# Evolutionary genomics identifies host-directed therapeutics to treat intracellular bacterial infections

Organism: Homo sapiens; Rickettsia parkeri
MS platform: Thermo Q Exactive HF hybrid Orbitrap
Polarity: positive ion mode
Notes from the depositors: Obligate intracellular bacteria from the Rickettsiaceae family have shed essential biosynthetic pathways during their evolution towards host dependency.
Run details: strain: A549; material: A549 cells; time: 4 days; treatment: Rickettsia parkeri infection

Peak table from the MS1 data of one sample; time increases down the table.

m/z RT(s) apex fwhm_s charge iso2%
749.2580 398 9.3e5 3 - -
806.6755 399 4.9e6 6 1 -
1577.2707 399 2.3e6 5 - -
1494.1887 399 1.2e6 6 - -
747.4445 399 1.2e6 4 - -
1526.1736 399 3.6e6 4 1 -
1588.2613 399 1.6e6 6 1 62
876.6840 399 1.5e6 7 - -
1557.2270 399 1.2e6 7 1 -
1501.1422 399 8.9e5 5 - -
642.5463 399 2.2e6 5 1 -
1502.1904 400 7.9e6 3 1 48
301.7873 400 4.3e6 4 - -
787.6715 400 3.9e6 5 - -
804.5894 400 2.4e6 5 1 -
1594.2221 400 8.3e5 5 - -
1583.2409 400 7.9e5 6 - -
1134.7885 400 5.7e6 5 1 28
301.7961 400 3.4e6 5 - -
776.5604 400 3.2e6 6 - -
1534.1556 400 1.9e6 3 1 58
855.7014 400 1.7e6 4 - -
785.5878 400 1.1e6 3 - -
313.2735 400 9.1e5 6 - -
840.6000 400 8.7e5 6 - -
1500.1415 400 8.6e5 4 - -
768.6490 400 8.3e5 5 - -
1508.1398 401 5.1e6 4 1 61
686.5717 401 3.2e6 6 1 18
610.6255 401 2.5e6 6 1 -
613.5558 401 2.1e6 5 - -
282.2788 401 1.1e6 3 - -
486.2978 401 9.3e5 4 - -
1554.2199 401 3.8e6 5 1 39
638.6558 401 2.4e6 8 1 -
1151.8134 401 1.6e6 4 1 -
587.5488 401 1.3e6 7 1 -
623.6204 401 1.2e6 4 - -
1109.7763 401 1.1e6 5 - -
818.6733 401 1.1e6 6 - -
1550.1725 401 8.5e5 4 - -
1573.2718 401 4.6e6 6 1 -
775.8648 401 2.2e6 4 - -
773.3963 401 1.4e6 7 - -
624.6415 401 1.2e6 12 1 -
668.5620 401 1.0e6 6 - -
355.2882 401 8.1e5 6 - -
774.2268 402 1.7e6 6 1 -
759.5718 402 8.6e5 9 - -
568.5696 402 8.6e5 6 - -
745.5947 402 8.5e5 5 - -
605.5847 402 1.9e6 3 - -
598.5408 402 1.8e6 4 1 -
1108.7725 402 1.4e6 6 - -
777.5608 402 1.2e6 5 - -
819.6763 402 7.7e5 5 - -
854.6634 403 6.1e6 9 1 -
775.0306 403 2.3e6 6 1 -
861.7418 403 1.7e6 6 1 -
1552.2877 403 1.0e6 4 - -
810.6002 403 8.7e5 8 - -
875.7571 403 1.4e6 7 1 -
648.5566 403 1.1e6 4 - -
832.6908 404 9.4e6 6 1 15
812.6540 404 7.9e6 6 - -
774.7454 404 1.4e6 3 - -
774.2687 404 1.4e6 6 - -
812.5924 404 1.4e6 6 1 -
856.6993 404 1.3e6 6 - -
821.6213 404 1.1e6 3 - -
774.5726 404 3.7e6 5 - -
833.6110 404 8.8e5 6 - -
871.6262 404 8.0e5 4 - -
1423.1476 405 2.0e6 3 1 46
424.3632 405 9.8e5 16 - -
708.5125 405 9.0e5 6 1 -
784.6181 405 7.6e5 6 - -
794.6428 405 6.6e6 5 1 -
764.5749 405 6.1e6 18 1 -
665.4911 405 2.4e6 3 1 -
846.6362 405 1.6e6 3 - -
832.6091 405 1.2e6 6 - -
704.5590 406 5.6e6 5 1 -
385.2739 406 3.3e6 5 1 -
311.2370 406 2.8e6 3 1 -
641.5121 406 2.5e6 4 1 -
667.5273 406 2.2e6 4 1 -
1276.0458 406 9.0e5 3 1 -
728.6556 406 8.0e5 4 - -
609.5245 406 3.5e6 4 - -
624.5569 406 2.2e6 5 1 -
1504.2055 406 1.8e6 6 1 53
658.5784 406 1.1e6 2 - -
293.2263 406 7.7e5 3 - -
872.6510 406 7.6e5 3 - -
653.5508 407 3.6e6 4 1 -
675.5330 407 1.7e6 3 1 -
685.5884 407 1.0e6 3 - -
750.5599 407 5.6e6 17 - -
752.5588 407 2.9e6 5 1 -
